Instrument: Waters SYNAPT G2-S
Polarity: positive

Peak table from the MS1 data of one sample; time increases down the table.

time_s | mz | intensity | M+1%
1469 | 637.296 | 3.8e2 | -
1469 | 709.117 | 3.8e2 | -
1469 | 424.197 | 3.6e2 | -
1469 | 783.139 | 3.4e2 | -
1469 | 352.210 | 3.4e2 | -
1471 | 305.038 | 4.2e2 | -
1471 | 539.156 | 3.1e2 | -
1472 | 351.108 | 3.9e2 | -
1472 | 266.996 | 3.7e2 | -
1473 | 360.333 | 4.1e2 | -
1474 | 165.110 | 3.2e2 | -
1474 | 782.150 | 3.1e2 | -
1475 | 230.137 | 3.6e2 | -
1475 | 577.361 | 3.4e2 | -
1475 | 321.129 | 3.1e2 | -
1475 | 332.349 | 3.1e2 | -
1475 | 659.471 | 3.0e2 | -
1476 | 315.080 | 3.7e2 | -
1476 | 375.209 | 3.3e2 | -
1477 | 363.308 | 2.9e2 | -
1478 | 418.240 | 4.0e2 | -
1478 | 401.147 | 2.8e2 | -
1479 | 351.151 | 2.9e2 | -
1481 | 404.093 | 2.9e2 | -
1482 | 242.281 | 2.8e2 | -
1482 | 129.100 | 2.8e2 | -
1483 | 494.192 | 3.3e2 | -
1485 | 275.098 | 3.4e2 | -
1485 | 318.073 | 3.4e2 | -
1485 | 723.458 | 2.8e2 | -
1487 | 315.079 | 3.5e2 | -
1487 | 420.233 | 3.0e2 | -
1488 | 342.015 | 3.9e2 | -
1488 | 214.250 | 2.8e2 | -
1489 | 803.229 | 3.3e2 | -
1489 | 283.045 | 2.7e2 | -
1490 | 751.219 | 2.8e2 | -
1493 | 409.175 | 3.4e2 | -
1494 | 691.593 | 3.8e2 | -
